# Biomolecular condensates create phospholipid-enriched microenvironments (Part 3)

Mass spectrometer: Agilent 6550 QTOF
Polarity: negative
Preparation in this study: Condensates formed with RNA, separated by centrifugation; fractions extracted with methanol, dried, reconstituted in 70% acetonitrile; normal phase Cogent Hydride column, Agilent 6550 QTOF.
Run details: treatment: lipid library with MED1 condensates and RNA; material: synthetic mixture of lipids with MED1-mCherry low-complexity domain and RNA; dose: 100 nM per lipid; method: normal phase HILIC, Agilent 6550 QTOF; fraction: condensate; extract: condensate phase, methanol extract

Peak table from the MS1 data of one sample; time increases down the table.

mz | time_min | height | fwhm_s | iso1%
351.050 | 20.32 | 4.0e4 | 170 | -
369.060 | 20.35 | 3.2e4 | 150 | -
277.181 | 20.35 | 2.4e4 | 8 | -
76.970 | 20.43 | 2.6e4 | 12 | -
289.276 | 20.65 | 4.1e4 | 12 | -
473.034 | 20.65 | 2.8e4 | 129 | -
491.045 | 20.80 | 2.4e4 | 34 | -
234.158 | 20.80 | 2.3e4 | 15 | -
156.003 | 21.01 | 2.6e4 | 274 | -
273.937 | 21.08 | 2.2e4 | 13 | -
174.956 | 21.16 | 2.3e4 | 150 | -
289.271 | 21.24 | 3.5e4 | 12 | -
131.035 | 21.24 | 2.2e4 | 11 | -
76.970 | 21.27 | 2.2e4 | 9 | -
145.540 | 21.29 | 2.3e4 | 13 | -
396.866 | 21.29 | 2.1e4 | 10 | -
232.979 | 21.42 | 2.1e4 | 8 | -
289.279 | 21.46 | 3.3e4 | 13 | -
76.970 | 21.46 | 2.1e4 | 7 | -
289.270 | 21.52 | 3.1e4 | 8 | -
288.950 | 21.54 | 2.0e4 | 9 | -
356.006 | 21.56 | 4.0e4 | 102 | -
123.012 | 21.66 | 2.1e4 | 102 | -
232.979 | 21.74 | 2.3e4 | 116 | -
76.970 | 21.74 | 2.1e4 | 104 | -
288.950 | 21.90 | 2.0e4 | 8 | -
378.913 | 21.95 | 1.9e4 | 8 | -
327.081 | 22.00 | 1.9e4 | 34 | -
289.269 | 22.07 | 2.6e4 | 6 | -
486.053 | 22.12 | 1.8e4 | 10 | -
488.051 | 22.15 | 1.7e4 | 9 | -
261.109 | 22.23 | 1.8e4 | 4 | -
473.034 | 22.32 | 1.8e4 | 9 | -
327.081 | 22.63 | 1.4e4 | 19 | -
285.989 | 22.66 | 1.9e4 | 25 | -
168.965 | 22.66 | 1.7e4 | 55 | -
278.929 | 22.66 | 1.5e4 | 19 | -
211.134 | 22.70 | 1.2e4 | 6 | -
560.863 | 22.71 | 1.3e4 | 8 | -
545.847 | 22.73 | 2.2e4 | 64 | -
285.982 | 22.75 | 2.0e4 | 5 | -
247.940 | 22.75 | 2.0e4 | 73 | -
419.174 | 22.75 | 1.5e4 | 15 | -
365.930 | 22.76 | 2.5e4 | 94 | -
770.805 | 22.76 | 1.3e4 | 15 | -
253.144 | 22.80 | 1.3e4 | 10 | -
275.935 | 22.81 | 1.9e4 | 53 | -
455.889 | 22.81 | 1.6e4 | 36 | -
293.891 | 22.83 | 2.4e4 | 109 | -
795.804 | 22.83 | 1.9e4 | 45 | -
796.802 | 22.85 | 1.9e4 | 49 | -
562.857 | 22.86 | 4.1e4 | 158 | -
271.940 | 22.86 | 3.9e4 | 198 | -
187.974 | 22.86 | 1.9e4 | 57 | -
408.937 | 22.88 | 3.7e4 | 149 | -
260.955 | 22.88 | 2.6e4 | 108 | -
366.927 | 22.88 | 1.8e4 | 47 | -
694.826 | 22.88 | 1.5e4 | 17 | -
666.831 | 22.89 | 2.6e4 | 90 | -
363.933 | 22.91 | 2.5e4 | 86 | -
383.903 | 22.91 | 1.6e4 | 31 | -
454.888 | 22.93 | 4.0e4 | 157 | -
692.828 | 22.93 | 3.9e4 | 126 | -
290.948 | 22.93 | 3.8e4 | 223 | -
665.834 | 22.93 | 2.5e4 | 79 | -
378.943 | 22.93 | 1.6e4 | 40 | -
234.923 | 22.95 | 3.4e4 | 195 | -
273.937 | 22.95 | 3.4e4 | 153 | -
648.822 | 22.95 | 2.2e4 | 62 | -
406.902 | 22.95 | 2.0e4 | 58 | -
487.877 | 22.95 | 1.7e4 | 39 | -
691.830 | 22.96 | 3.5e4 | 120 | -
294.890 | 22.96 | 1.8e4 | 53 | -
647.824 | 22.96 | 1.8e4 | 47 | -
605.860 | 22.96 | 1.5e4 | 23 | -
586.859 | 22.98 | 3.0e4 | 94 | -
442.871 | 22.98 | 3.0e4 | 121 | -
563.857 | 22.98 | 1.8e4 | 44 | -
606.862 | 22.98 | 1.4e4 | 22 | -
482.886 | 23.00 | 3.8e4 | 139 | -
543.850 | 23.00 | 3.3e4 | 111 | -
396.866 | 23.00 | 3.0e4 | 129 | -
378.913 | 23.00 | 3.0e4 | 88 | -
561.860 | 23.00 | 2.8e4 | 102 | -
315.948 | 23.00 | 2.7e4 | 140 | -
693.828 | 23.00 | 2.2e4 | 64 | -
601.871 | 23.00 | 1.9e4 | 48 | -
361.898 | 23.00 | 1.8e4 | 51 | -
381.977 | 23.00 | 1.7e4 | 35 | -
438.928 | 23.00 | 1.4e4 | 25 | -
497.898 | 23.01 | 3.8e4 | 103 | -
320.118 | 23.01 | 3.0e4 | 133 | -
274.934 | 23.01 | 2.8e4 | 131 | -
453.892 | 23.01 | 2.1e4 | 63 | -
690.833 | 23.01 | 1.8e4 | 43 | -
330.959 | 23.01 | 1.7e4 | 39 | -
500.887 | 23.01 | 1.7e4 | 50 | -
341.002 | 23.01 | 1.6e4 | 30 | -
301.932 | 23.03 | 3.5e4 | 158 | -
362.895 | 23.04 | 3.8e4 | 148 | -
